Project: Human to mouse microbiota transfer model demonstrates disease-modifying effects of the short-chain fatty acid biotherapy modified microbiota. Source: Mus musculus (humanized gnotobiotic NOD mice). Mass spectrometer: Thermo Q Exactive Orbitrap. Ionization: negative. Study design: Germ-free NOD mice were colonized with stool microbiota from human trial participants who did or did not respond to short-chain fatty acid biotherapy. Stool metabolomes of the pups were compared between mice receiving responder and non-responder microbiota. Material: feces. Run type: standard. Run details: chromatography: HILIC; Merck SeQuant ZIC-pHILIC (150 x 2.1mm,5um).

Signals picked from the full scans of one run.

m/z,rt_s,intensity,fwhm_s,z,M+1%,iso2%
304.4035,832,3.2e4,17,-,-,-
746.7347,832,3.1e4,10,-,-,-
754.7299,833,3.5e4,15,-,-,-
874.6848,833,3.5e4,27,-,-,-
607.7804,833,3.4e4,35,-,-,-
230.9360,833,3.1e4,10,-,-,-
405.8461,834,1.1e5,76,-,-,-
425.8424,834,9.4e4,143,-,-,-
182.9228,834,5.3e4,204,-,-,-
704.7566,834,4.6e4,16,-,-,-
448.3337,834,3.1e4,26,-,-,-
100.9784,835,5.5e4,13,-,-,-
743.7360,835,4.3e4,29,-,-,-
415.8460,835,3.7e4,16,-,-,-
785.7208,835,3.0e4,12,-,-,-
418.8657,836,7.9e4,151,-,-,-
762.7138,836,4.4e4,17,-,-,-
342.3701,836,3.9e4,12,-,-,-
515.8313,836,3.7e4,17,-,-,-
676.7496,837,4.1e4,57,-,-,-
478.8304,838,8.9e4,68,-,-,-
428.8586,838,4.4e4,21,-,-,-
319.8783,838,4.0e4,12,-,-,-
838.7073,838,3.4e4,11,-,-,-
436.8405,839,6.2e4,165,-,-,-
88.0403,840,5.0e4,15,-,-,-
334.3815,841,3.6e4,11,-,-,-
267.9085,843,3.6e4,18,-,-,-
239.9297,843,6.0e4,38,-,-,-
646.7742,843,5.1e4,117,-,-,-
696.7717,843,3.1e4,12,-,-,-
152.0716,844,8.6e4,145,-,-,-
603.7705,844,7.3e4,28,-,-,-
459.8390,844,7.0e4,42,-,-,-
724.7559,844,3.7e4,9,-,-,-
91.0400,844,3.2e4,13,-,-,-
100.9910,844,3.0e4,10,-,-,-
181.0717,845,5.1e4,17,-,-,-
100.9925,845,5.0e4,11,-,-,-
365.8736,845,4.7e4,38,-,-,-
729.7329,845,4.3e4,28,-,-,-
144.9709,845,3.6e4,17,-,-,-
940.6435,845,3.0e4,12,-,-,-
759.7138,845,3.0e4,9,-,-,-
312.0111,846,3.5e4,39,-,-,-
615.7840,846,3.4e4,23,-,-,-
395.3520,846,3.1e4,28,-,-,-
562.7960,847,7.5e4,137,-,-,-
640.7765,847,5.0e4,16,-,-,-
752.7314,847,4.0e4,39,-,-,-
398.8617,847,3.8e4,20,-,-,-
578.7728,847,3.7e4,18,-,-,-
815.6969,847,3.0e4,11,-,-,-
439.8455,848,8.6e4,71,-,-,-
542.8019,848,8.5e4,54,-,-,-
380.8490,848,3.1e4,20,-,-,-
684.7411,849,3.9e4,24,-,-,-
413.8335,849,3.5e4,19,-,-,-
406.8592,850,1.0e5,53,2,36,-
386.8644,850,9.9e4,76,-,-,-
698.7412,850,4.5e4,31,-,-,-
774.7305,850,3.5e4,23,-,-,-
768.7157,851,3.1e4,9,-,-,-
614.7637,852,4.4e4,8,-,-,-
100.9787,853,4.3e4,35,-,-,-
476.8151,853,3.6e4,11,-,-,-
561.7834,854,5.0e4,55,-,-,-
415.3484,854,4.2e4,25,-,-,-
565.8037,854,4.1e4,31,-,-,-
860.6923,854,3.4e4,13,-,-,-
537.2867,854,3.2e4,10,-,-,-
740.7266,855,4.5e4,54,-,-,-
173.0455,855,3.6e4,94,-,-,-
363.8604,855,3.2e4,23,-,-,-
280.9048,856,7.3e4,51,-,-,-
145.0269,856,6.3e4,8,-,-,-
292.8966,856,3.6e4,42,-,-,-
171.0664,856,3.2e4,27,-,-,-
145.0732,857,9.6e4,10,-,-,-
272.9968,857,7.9e4,14,-,-,-
353.9202,857,6.4e4,16,-,-,-
406.9015,857,5.3e4,15,-,-,-
481.8388,857,4.0e4,12,-,-,-
550.7888,858,8.0e4,25,-,-,-
484.9247,858,5.2e4,13,-,-,-
525.7909,858,4.1e4,13,-,-,-
368.8704,859,1.2e5,222,-,-,-
127.0399,859,8.7e4,13,-,-,-
300.9379,859,6.5e4,10,-,-,-
412.9361,859,4.5e4,9,-,-,-
435.8440,859,3.6e4,63,-,-,-
95.9801,860,1.3e5,248,-,-,-
353.8761,860,1.0e5,70,-,-,-
378.9606,860,6.8e4,11,-,-,-
418.9532,860,5.6e4,14,-,-,-
581.7815,860,5.4e4,51,-,-,-
383.8972,860,4.5e4,10,-,-,-
478.9080,860,4.2e4,15,-,-,-
336.9326,860,3.6e4,10,-,-,-
319.8778,860,3.5e4,5,-,-,-
